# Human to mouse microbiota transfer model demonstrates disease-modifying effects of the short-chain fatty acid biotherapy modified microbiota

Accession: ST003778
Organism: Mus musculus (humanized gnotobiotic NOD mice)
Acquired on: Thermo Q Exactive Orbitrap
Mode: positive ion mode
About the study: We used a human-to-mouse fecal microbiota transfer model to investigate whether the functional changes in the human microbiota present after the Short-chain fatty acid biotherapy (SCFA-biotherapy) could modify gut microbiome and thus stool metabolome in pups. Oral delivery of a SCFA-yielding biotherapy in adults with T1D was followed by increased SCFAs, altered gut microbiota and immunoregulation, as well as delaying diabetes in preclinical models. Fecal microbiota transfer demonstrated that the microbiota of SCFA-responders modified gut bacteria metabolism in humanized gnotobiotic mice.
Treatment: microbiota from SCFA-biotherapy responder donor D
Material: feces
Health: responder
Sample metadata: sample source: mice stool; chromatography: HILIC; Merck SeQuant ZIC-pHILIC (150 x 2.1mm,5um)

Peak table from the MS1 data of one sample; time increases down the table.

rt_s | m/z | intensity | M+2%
802 | 277.140 | 5.5e6 | -
802 | 248.113 | 4.8e6 | -
802 | 267.135 | 3.4e6 | -
802 | 246.134 | 2.4e6 | -
803 | 262.140 | 6.1e6 | -
803 | 319.100 | 4.9e6 | -
803 | 332.096 | 4.0e6 | -
803 | 281.112 | 2.4e6 | -
803 | 329.147 | 1.9e6 | -
803 | 233.064 | 1.2e6 | -
804 | 194.103 | 3.1e6 | -
804 | 258.097 | 2.7e6 | -
804 | 253.155 | 2.1e6 | -
804 | 380.182 | 1.9e6 | -
804 | 338.142 | 1.4e6 | -
804 | 292.153 | 1.3e6 | -
804 | 442.271 | 1.2e6 | -
806 | 402.151 | 2.4e6 | -
806 | 314.147 | 1.7e6 | -
806 | 297.120 | 1.6e6 | -
807 | 211.606 | 2.6e6 | -
807 | 319.151 | 2.1e6 | -
807 | 296.100 | 2.0e6 | -
807 | 401.205 | 1.8e6 | -
807 | 314.171 | 1.3e6 | -
807 | 274.141 | 1.2e6 | -
807 | 436.241 | 1.1e6 | -
807 | 354.203 | 1.1e6 | -
808 | 351.158 | 2.1e6 | -
808 | 294.145 | 1.2e6 | -
809 | 240.123 | 1.9e6 | -
809 | 296.135 | 1.3e6 | -
809 | 442.144 | 1.1e6 | -
810 | 323.183 | 5.4e6 | -
811 | 346.197 | 1.6e6 | -
811 | 158.093 | 1.3e6 | -
812 | 272.161 | 2.5e6 | -
812 | 332.134 | 1.3e6 | -
812 | 211.059 | 1.3e6 | -
813 | 275.161 | 3.1e6 | -
813 | 360.166 | 2.0e6 | -
813 | 359.157 | 1.4e6 | -
813 | 397.245 | 1.1e6 | -
814 | 296.161 | 3.7e6 | -
814 | 325.176 | 3.5e6 | -
814 | 141.038 | 1.5e6 | -
814 | 303.155 | 1.3e6 | -
814 | 143.082 | 1.2e6 | -
815 | 331.163 | 1.2e6 | -
815 | 324.189 | 1.1e6 | -
816 | 273.145 | 4.2e6 | -
816 | 326.132 | 1.6e6 | -
816 | 330.132 | 1.3e6 | -
816 | 254.078 | 5.7e6 | -
816 | 364.199 | 4.3e6 | -
816 | 243.146 | 3.8e6 | -
816 | 308.120 | 2.3e6 | -
816 | 112.040 | 2.0e6 | -
816 | 357.166 | 1.9e6 | -
817 | 122.024 | 2.4e6 | -
817 | 325.101 | 1.1e6 | -
818 | 135.056 | 3.1e6 | -
818 | 353.146 | 1.4e6 | -
819 | 212.041 | 1.8e6 | -
819 | 384.213 | 1.8e6 | -
819 | 427.194 | 1.1e6 | -
820 | 255.083 | 1.2e6 | -
820 | 407.166 | 1.1e6 | -
821 | 164.092 | 4.2e6 | -
821 | 284.144 | 1.9e6 | -
821 | 231.134 | 1.7e6 | -
821 | 168.062 | 1.6e6 | -
822 | 168.058 | 1.4e6 | -
823 | 248.125 | 2.2e6 | -
823 | 294.181 | 1.7e6 | -
823 | 378.176 | 1.7e6 | -
824 | 240.098 | 2.5e6 | -
824 | 95.060 | 2.4e6 | -
824 | 282.120 | 2.3e6 | -
824 | 114.055 | 1.6e6 | -
824 | 162.600 | 1.5e6 | -
824 | 217.107 | 1.5e6 | -
825 | 274.104 | 4.5e6 | -
825 | 169.074 | 3.5e6 | -
825 | 150.077 | 2.2e6 | -
825 | 326.171 | 1.7e6 | -
825 | 145.098 | 1.3e6 | -
825 | 226.108 | 1.3e6 | -
825 | 276.157 | 1.2e6 | -
826 | 132.066 | 5.0e6 | -
826 | 168.092 | 2.3e6 | -
826 | 288.121 | 2.2e6 | -
826 | 184.072 | 2.0e6 | -
826 | 147.023 | 1.1e6 | -
826 | 264.072 | 3.8e6 | -
826 | 307.099 | 1.7e6 | -
826 | 138.055 | 1.6e6 | -
826 | 168.089 | 1.4e6 | -
826 | 458.188 | 1.3e6 | -
826 | 168.097 | 1.1e6 | -
